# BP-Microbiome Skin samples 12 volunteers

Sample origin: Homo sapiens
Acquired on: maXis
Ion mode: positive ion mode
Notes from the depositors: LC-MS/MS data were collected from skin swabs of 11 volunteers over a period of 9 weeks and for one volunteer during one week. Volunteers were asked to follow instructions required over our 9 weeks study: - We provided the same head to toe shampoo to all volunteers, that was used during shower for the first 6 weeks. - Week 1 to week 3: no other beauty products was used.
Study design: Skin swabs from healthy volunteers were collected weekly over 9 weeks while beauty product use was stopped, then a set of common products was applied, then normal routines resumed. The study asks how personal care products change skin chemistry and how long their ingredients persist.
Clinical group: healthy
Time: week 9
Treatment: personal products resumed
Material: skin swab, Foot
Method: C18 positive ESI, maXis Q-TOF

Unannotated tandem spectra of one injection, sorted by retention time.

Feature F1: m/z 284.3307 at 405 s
284.3295;100
129.0942;14
265.2532;13
235.2959;10
80.9521;10
271.0900;9
196.1812;8
95.1066;8
219.0559;8
97.0650;7
209.0919;7
185.1613;7
246.7699;7
259.8964;7
135.1144;6
93.0685;6
147.1391;6
191.1739;6
195.1718;6
149.1327;6
171.1412;6
227.2007;6

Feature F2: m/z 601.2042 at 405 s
601.2041;100
599.3067;24
585.3923;23
381.0950;21
221.1440;20
465.4386;20
479.1605;19
109.0969;19
105.0326;18
280.9614;17
415.2346;17
409.4300;17
480.1780;16
557.2368;16
231.1702;15
303.1483;15
342.2768;15
486.7650;15
502.8337;15
90.9747;15
313.2336;15
383.2356;15

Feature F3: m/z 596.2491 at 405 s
149.0599;100
163.0749;99
193.0874;44
341.1043;38
157.0969;26
590.8785;25
312.2036;25
89.0623;24
177.1351;24
417.2219;24
521.3489;24
221.1220;23
579.3046;23
105.0346;23
580.2428;23
385.2024;21
507.1088;21
193.1221;21
302.2144;20
233.1845;20
267.1603;20
308.2505;19

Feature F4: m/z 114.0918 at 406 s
114.0922;100
97.0630;17

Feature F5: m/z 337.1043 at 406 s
122.1039;100
153.1676;100
335.2555;100
320.3096;95
111.0825;86
319.2898;84
201.1686;47
318.9449;34
280.0658;10

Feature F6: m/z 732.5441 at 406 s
732.5469;100
133.0869;38
503.3019;24
715.5249;23
127.1457;22
177.1082;21
209.1667;21
135.0635;20
151.1080;20
221.1321;20
369.2231;20
281.2476;18
393.2211;18
409.2329;17
634.4747;17
657.3632;17
184.0755;16
233.0752;16
355.3037;16
89.0596;16
712.4942;16
303.1863;15

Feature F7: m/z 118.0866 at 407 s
118.0870;100
118.0350;16
118.1106;14
116.9641;13
117.8343;12
118.1323;7

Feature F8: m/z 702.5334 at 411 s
702.5379;100
133.0868;38
177.1097;34
147.1054;27
293.1942;25
686.5052;23
178.1156;22
387.1833;22
359.2192;22
125.1333;20
284.2634;19
367.2816;19
107.0799;19
183.2119;19
318.2354;19
603.3922;19
656.4058;18
89.0629;18
317.1689;18
386.2099;18
141.1655;18
683.4636;18

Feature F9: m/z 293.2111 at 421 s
293.2074;100
151.1124;82
219.2002;33
200.1577;30
257.2018;26
165.0563;25
191.1382;25
109.0637;25
223.1261;23
218.0714;23
93.0685;22
247.9736;22
175.1117;18
150.9834;18
275.9228;16
229.2369;15
139.1087;15
277.1724;15
209.1207;14
241.2735;10
275.1968;8

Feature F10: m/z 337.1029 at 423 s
337.1019;100
319.2858;56
213.2285;54
100.0767;46
85.1020;42
189.1235;42
151.0959;36
140.0457;34
301.2822;34
321.1855;32
267.1182;26

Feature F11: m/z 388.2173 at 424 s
148.9866;100
167.0004;37
371.2387;23
149.0071;22
388.2163;22
151.0469;16
150.9872;15
168.9921;13
369.2115;13
354.3076;13
200.0874;12
188.1924;11
132.0403;10
277.0697;10
298.2052;9
257.8812;7

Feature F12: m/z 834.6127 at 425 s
834.6209;100
793.4177;39
710.5953;34
831.3049;32
693.3989;32
177.1101;31
389.1881;30
409.1933;28
455.2065;28
89.0622;28
262.1894;28
712.1117;27
827.5607;27
295.1679;26
507.2920;26
806.0627;26
197.1289;25
449.3260;25
393.2143;25
599.3355;25
648.5040;25
392.3161;24

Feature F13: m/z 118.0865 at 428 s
118.0856;100
114.9817;23

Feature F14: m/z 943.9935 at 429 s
944.0002;100
167.1107;44
772.4993;44
499.3578;42
201.1374;38
161.1339;37
185.0881;37
481.1843;37
417.2337;37
480.9270;37
829.8609;37
678.3634;36
162.1347;35
165.1276;34
314.2579;34
471.2605;33
182.0849;32
331.1476;32
455.3591;32
623.0122;32
493.3612;30
598.3672;30

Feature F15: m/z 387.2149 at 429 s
148.9887;100
351.1786;50
385.3074;50
286.2404;45
128.9812;44
305.2838;44
314.1804;44
317.1896;41
385.2488;38
109.1010;37
185.1178;36
285.0846;36
167.0388;31
318.2065;30
368.2722;29
201.1572;27
311.1784;23
95.0794;10
332.0344;7

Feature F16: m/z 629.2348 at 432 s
629.2386;100
261.1056;57
602.2689;42
239.1321;41
270.1971;41
182.0018;40
444.8243;40
111.0804;39
419.2218;39
204.9815;39
296.9431;39
469.2975;39
395.3696;38
451.2834;38
210.1596;37
339.2455;35
539.0902;35
243.1234;35
613.4384;35
169.1575;34
555.3376;34
228.2025;32

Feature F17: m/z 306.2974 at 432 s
107.0713;100
108.0715;50
183.2052;47
230.1013;47
269.2209;47
289.2747;44
235.2074;40
287.1999;39
263.8982;34
273.1295;33
290.2738;33
291.2296;29
279.2611;28
108.0487;18

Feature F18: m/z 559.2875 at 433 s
559.2864;100
443.2575;34
557.3436;34
557.0815;29
212.1556;28
105.0712;26
557.3771;24
188.1459;23
191.1517;21
540.4340;21
155.1445;21
548.4864;21
99.0807;20
249.1832;20
227.1286;20
365.1126;19
183.2106;19
438.2078;19
439.3345;19
449.3554;18
228.1304;17
479.3865;17

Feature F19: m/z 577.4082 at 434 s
575.4137;100
496.4185;99
397.3475;69
501.3726;55
474.2412;33
575.2647;33
367.2696;32
252.1480;31
365.1392;30
573.5482;30
173.1311;29
159.1190;28
237.2238;27
329.3052;27
479.3940;26
124.0843;25
261.1860;25
415.3373;25
575.3633;25
207.1015;25
496.4879;25
398.3470;25

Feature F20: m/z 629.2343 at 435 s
629.2366;100
438.3454;23
409.1292;22
453.1519;22
261.1058;22
286.2843;21
176.1127;21
330.3127;21
457.3043;21
391.2498;20
430.3660;20
335.2918;19
551.3909;19
425.3372;18
295.1748;18
254.1534;17
109.0636;16
354.2814;16
559.3087;16
627.2423;16
413.2075;16
421.2513;16

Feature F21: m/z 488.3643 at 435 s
488.3622;100
469.3555;27
96.0765;23
137.1368;23
385.2257;23
125.1007;22
358.2361;21
428.1872;20
441.3304;19
133.0883;17
158.9762;17
232.0838;17
315.1927;17
201.1545;16
247.1259;16
364.3080;16
186.1336;16
265.1948;16
235.9672;15
424.3251;15
391.3403;15
107.0839;15

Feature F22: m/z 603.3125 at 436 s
603.3171;100
293.1156;26
397.1940;26
483.3806;26
163.1108;25
429.7889;24
476.7905;24
228.1323;23
311.2628;23
177.1079;22
276.9109;22
133.0817;22
372.2889;22
533.2354;21
416.2519;21
566.3870;21
287.1629;20
294.2057;20
293.1871;20
282.1321;19
275.1918;19
344.7859;19

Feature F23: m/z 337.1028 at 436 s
337.1002;100
181.1206;50
303.1862;50
255.2193;46
226.1621;41
294.9631;39
240.0769;38
82.9445;36
209.8226;35
296.9672;32
287.0922;27
151.1031;26
335.2518;20

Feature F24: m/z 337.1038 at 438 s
337.1042;100
219.0205;32
150.0834;28
121.9655;25
151.0933;24
321.2316;19
270.8707;19
274.2576;18
163.1438;15
269.3058;10

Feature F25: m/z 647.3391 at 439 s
647.3415;100
644.5211;23
450.3042;20
405.3252;18
644.6776;17
569.4662;16
645.4354;15
543.3959;15
89.0604;15
329.2368;15
376.3117;15
439.3548;15
283.2651;15
295.2158;15
397.7290;14
125.1006;14
279.1084;14
201.1263;14
235.0489;14
447.2384;14
535.4041;14
528.3972;14

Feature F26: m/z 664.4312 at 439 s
584.4683;100
585.4746;59
89.0622;36
461.7830;32
133.0875;30
615.9126;30
233.1085;29
400.9785;29
265.8297;29
421.2553;27
543.3774;26
165.0894;25
291.1957;25
306.1564;25
247.1790;23
586.4761;23
249.1739;23
229.1494;22
241.2456;22
314.2757;22
373.1562;22
645.4500;22

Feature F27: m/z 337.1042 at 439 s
109.0969;100
321.3207;75
292.1973;72
184.1644;70
319.2821;69
322.3442;47
89.0585;44
200.9290;41
267.1505;23
334.9424;22
317.3492;9

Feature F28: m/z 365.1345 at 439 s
365.1352;100
363.2670;53
203.0139;41
352.1928;41
183.0573;34
296.8610;33
324.0095;32
309.1340;28
268.1489;26
307.2147;23
246.8884;20
151.1031;18
321.2886;18
226.9460;14
324.0847;12
196.8137;4

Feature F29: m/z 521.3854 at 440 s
513.3722;100
195.0773;83
513.8726;83
133.0874;70
234.1476;65
127.1501;64
276.1491;64
199.1240;62
305.7495;61
414.7548;61
89.0605;60
171.1177;60
285.3332;59
327.7704;57
274.1752;54
278.8593;54
134.0926;53
406.2382;51
511.4601;51
97.1002;50
221.1438;50
372.2888;50

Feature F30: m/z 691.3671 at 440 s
691.3716;100
591.4388;26
245.2233;23
102.0691;22
323.1084;21
579.2708;21
676.4442;20
553.3391;20
515.2976;19
289.1842;19
598.7079;19
621.3414;19
337.1142;18
493.4099;18
183.1030;18
268.1586;18
242.8414;17
319.2181;17
435.1879;17
656.4711;17
140.0692;17
349.0363;17

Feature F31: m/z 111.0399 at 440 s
97.0277;100
88.0222;35
108.8789;12
109.1404;10

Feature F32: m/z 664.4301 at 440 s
585.4723;100
584.4688;94
89.0603;65
531.7855;64
567.4408;64
133.0862;57
394.3623;53
191.1298;51
614.3940;50
178.1127;49
292.1497;49
113.1283;48
137.0925;48
149.0914;48
348.8766;48
285.2794;47
439.2600;47
626.6697;47
363.1667;46
621.0293;46
268.9079;45
177.1089;43

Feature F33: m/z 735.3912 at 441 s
735.3923;100
615.4378;34
250.2230;29
576.2796;25
239.1444;24
419.2584;24
581.3348;24
195.1217;23
327.1265;23
389.2705;22
216.1089;21
510.3592;21
525.3597;21
284.1122;20
635.4738;20
243.1172;20
582.8408;20
673.3713;20
185.1287;19
192.9977;19
469.1382;19
506.3299;19

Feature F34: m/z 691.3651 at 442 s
691.3651;100
237.1718;33
165.0945;27
279.2445;26
346.7892;24
469.3262;24
487.2297;24
227.2036;22
283.2115;22
305.0616;22
389.1803;22
437.2638;22
451.3847;22
284.2764;21
443.3131;21
420.2807;20
193.1054;20
445.2478;20
349.2034;20
285.1821;19
297.2412;19
216.9191;19

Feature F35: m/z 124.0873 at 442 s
124.0859;100
97.0394;23

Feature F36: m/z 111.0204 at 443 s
99.0096;100

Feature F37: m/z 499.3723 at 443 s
497.3751;100
490.8558;73
491.3530;73
166.0896;51
231.1942;49
128.1518;49
393.2366;46
495.6557;42
497.3686;41
181.0456;40
331.2852;40
426.3586;40
434.6655;39
447.8188;39
499.3772;39
125.0966;39
343.3145;39
226.9509;37
133.0874;37
298.1570;37
497.3290;36
157.0171;34

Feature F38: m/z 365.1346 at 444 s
365.1390;100
184.8773;24
129.0671;24
349.3112;23
137.1297;20
243.1079;19
320.8718;19
329.2729;19
235.0885;18
295.8753;17
253.1687;14
290.8803;13
177.1589;12
360.8407;8
363.1895;5
162.1348;2

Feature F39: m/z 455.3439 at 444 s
85.1001;100
243.1483;98
340.2203;97
319.2005;70
446.8304;70
112.1242;65
89.0610;64
199.1353;64
227.1258;64
171.1178;63
177.1129;62
299.1190;59
133.0850;58
351.2013;58
169.1963;57
398.0622;57
425.3413;56
223.1676;54
149.0283;53
179.1277;51
374.2592;51
438.3383;51

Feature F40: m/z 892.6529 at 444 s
892.6553;100
133.0891;40
329.3055;35
122.1083;32
162.0994;30
242.2564;29
226.9550;28
385.1711;27
97.1002;27
327.1769;27
103.0758;26
875.9832;26
295.2090;26
889.5480;26
566.3823;25
301.1440;24
157.1019;23
379.2019;22
337.1143;22
363.0987;21
443.2118;21
535.3629;21

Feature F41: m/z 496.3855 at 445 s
496.3830;100
494.3511;57
440.6626;47
318.1962;40
339.1614;37
285.8170;36
89.0566;35
353.2570;35
448.3281;35
479.3974;35
477.3051;34
311.9015;33
461.3518;33
451.3561;32
257.2527;32
237.1750;31
252.1544;31
403.0353;29
457.3299;29
243.1235;28
343.2594;28
233.1541;27

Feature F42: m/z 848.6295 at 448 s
848.6270;100
95.0911;36
155.0950;32
319.9466;32
238.1433;31
89.0641;29
808.0458;29
596.2540;29
283.1547;28
227.1257;28
714.7028;28
819.2950;27
312.3017;26
355.2098;26
552.3295;26
461.2491;26
814.5224;26
125.0917;25
241.2579;24
257.0518;24
339.9415;24
589.2991;24

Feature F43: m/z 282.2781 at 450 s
282.2743;100
195.1721;43
121.0999;38
156.1342;37
249.1928;37
251.1296;32
139.1086;27
265.1334;25
204.8479;25
241.0111;25
85.1002;23
243.8836;23
265.2532;20

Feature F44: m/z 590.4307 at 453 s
590.4339;100
587.4791;34
411.3649;28
227.1379;22
200.9545;22
588.1373;21
317.1724;20
181.0993;19
283.2654;19
135.0775;18
587.4385;18
588.4218;18
185.1262;17
560.3574;17
380.1860;17
313.2372;16
400.2468;16
588.4910;16
134.0881;16
429.2948;16
507.3329;16
185.0775;16

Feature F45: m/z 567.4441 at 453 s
567.4396;100
561.3931;63
177.1158;57
133.0916;53
89.0590;51
283.2688;51
140.0670;49
221.1500;49
527.9972;49
143.0256;48
417.3521;47
215.1516;44
226.9552;44
548.8550;44
375.2138;43
329.2985;42
515.1132;42
327.1952;41
184.8856;40
326.9219;40
435.3833;40
524.4130;40

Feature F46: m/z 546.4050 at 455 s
546.4086;100
449.3812;32
440.6878;31
251.1391;28
109.1052;26
421.4719;26
512.4276;25
484.6885;25
248.2022;24
262.0416;24
283.2669;23
345.1220;23
124.0845;23
259.2495;23
332.9374;23
133.1001;22
301.2235;22
224.0149;21
298.0543;21
189.1153;20
329.2479;20
449.3390;20

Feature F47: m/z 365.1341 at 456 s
347.3141;100
89.0598;99
365.1381;99
151.0982;91
348.3220;70
363.1708;54
349.3022;48
133.0840;47
322.3159;47
214.2253;41
271.2636;39
169.0774;36
130.1285;35
213.2169;35
247.2573;35
96.1194;34
184.8936;34
158.9687;33
319.3036;32
153.1603;27
338.6785;14
363.2466;11

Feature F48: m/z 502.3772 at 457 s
502.3822;100
405.3534;67
133.0864;28
189.1099;27
500.3809;27
135.0059;26
292.0345;25
422.3783;25
484.3561;24
315.2529;23
123.1165;22
257.1924;22
406.3548;22
277.2188;21
211.0946;20
409.3055;20
484.3167;20
349.2856;20
367.1711;19
369.8194;19
227.1259;18
292.1432;18

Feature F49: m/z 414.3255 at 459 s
414.3236;100
394.3432;19
395.3702;19
153.0576;17
219.1415;14
384.2475;13
269.9851;13
411.0934;13
283.1920;12
394.4221;12
405.7902;12
161.1342;11
395.3030;11
399.3028;11
207.1077;11
379.3262;11
187.1523;10
174.1084;10
359.1402;10
251.1803;9
302.0904;9
98.0921;7

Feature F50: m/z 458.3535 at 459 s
458.3507;100
287.2711;29
317.2222;25
442.3172;25
175.1040;24
266.2516;24
281.1450;24
90.9767;22
169.1008;21
214.1731;21
267.0957;19
201.1491;18
283.2589;18
387.1287;18
390.7708;18
444.1922;18
243.9459;18
340.3197;17
341.2371;17
443.3253;17
230.0685;16
323.0089;16

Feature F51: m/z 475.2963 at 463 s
419.2369;100
307.1097;80
363.1696;80
313.2653;68
475.2906;53
141.0898;51
149.0988;50
251.0426;46
149.1279;44
287.2405;40
433.3902;40
102.0631;36
308.1188;36
455.3511;36
456.3570;36
130.1557;35
252.0409;35
288.9208;34
364.1804;34
420.2375;34
133.0863;32
199.0259;32

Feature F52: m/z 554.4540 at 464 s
554.4579;100
133.0870;89
364.3257;59
373.0988;58
102.0651;50
258.2389;44
287.1394;43
321.2674;43
177.1193;42
197.1290;41
99.1164;40
107.9703;39
288.0833;39
169.1937;38
241.1068;38
538.4017;38
220.8898;37
328.2242;36
438.2747;36
418.8720;36
117.0910;35
420.9210;35

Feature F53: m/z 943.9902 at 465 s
943.9945;100
771.8868;31
881.5817;30
184.8855;28
226.9670;28
180.9040;27
579.4338;25
427.1965;25
519.2721;25
524.8270;25
892.6180;24
558.8334;23
940.5750;23
708.4406;23
319.1899;22
334.2516;22
345.2253;22
255.2321;22
457.3767;22
218.9176;22
447.2092;21
794.1312;20

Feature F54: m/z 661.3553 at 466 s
661.3630;100
187.0379;40
421.2883;40
279.1584;39
461.2495;37
641.4366;37
659.4236;34
247.1979;34
451.2668;34
427.2419;32
362.8905;31
581.4599;31
144.1809;30
472.2741;30
644.4862;30
113.0608;29
361.2338;29
541.3916;29
217.0833;28
311.3051;28
233.1390;27
659.4606;27

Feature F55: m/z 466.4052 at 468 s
330.2948;100
263.8080;99
239.1508;97
343.3406;95
151.0983;93
95.0912;90
449.3824;90
451.0769;86
113.1263;84
210.1108;82
205.0984;79
177.1670;78
422.3580;78
450.3847;78
141.1631;75
466.4026;75
195.1441;74
107.0881;71
89.0630;70
267.1702;70
133.0886;69
283.2587;67

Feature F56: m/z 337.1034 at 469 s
337.1049;100
95.0854;35
213.1045;29
134.9989;29
172.0866;28
335.2447;27
296.2074;23
85.1038;22
309.0120;19
321.3174;19
184.8828;19
319.3214;19

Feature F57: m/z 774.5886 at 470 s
774.5844;100
177.1079;37
225.1559;28
299.7349;28
457.2366;26
487.3795;26
449.2801;26
165.1662;24
342.8619;24
413.2240;24
227.1349;23
253.1025;22
448.2778;22
339.0994;21
497.3083;21
755.5199;21
286.0626;20
230.8953;20
384.2278;20
133.0852;19
291.2096;18
463.3183;18

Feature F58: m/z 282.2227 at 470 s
282.2226;100
211.1205;16
120.9644;15
202.1172;13
135.1005;12
143.1136;12
107.0881;12
183.1005;12
133.0886;11
184.8883;11
223.0994;10

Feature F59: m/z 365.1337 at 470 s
365.1354;100
131.0873;48
275.1144;40
151.0959;39
266.1444;36
347.3155;35
320.3382;33
305.9028;32
170.9697;30
160.1037;27
307.1244;27
363.2732;25
174.8251;17
175.1486;12
236.0132;4

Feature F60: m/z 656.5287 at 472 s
656.5336;100
641.4695;50
257.2530;49
133.0863;47
221.2239;47
339.0373;47
405.1736;45
209.1179;45
654.6092;45
281.1282;44
636.4523;44
227.1260;43
639.4699;43
89.0586;42
345.2367;42
577.4167;42
117.0889;42
498.3686;42
642.4219;42
151.1179;41
123.1187;40
321.1988;39

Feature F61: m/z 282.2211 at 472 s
282.2215;100
135.1145;25
100.0727;19
170.0949;18
225.0844;16
134.0951;15
183.1113;15
108.9870;8
211.1350;7
260.2267;2

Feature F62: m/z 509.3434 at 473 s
509.3439;100
493.4119;32
283.1750;24
494.4150;21
133.0856;15
507.3284;15
190.1693;12
197.0773;12
475.3898;11
117.0889;11
140.0669;11
401.1302;10
449.3813;10
299.3069;10
483.3197;10
89.0643;10
471.2682;10
284.1963;9
166.0923;9
313.2724;9
367.2472;9
506.3505;9

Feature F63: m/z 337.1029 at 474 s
337.1001;100
89.0473;48
299.0641;42
223.0786;40
163.0753;39
331.2094;39
190.8772;33
335.1791;31
303.2383;31
320.2563;31
297.1043;24
320.2812;23
191.8837;4
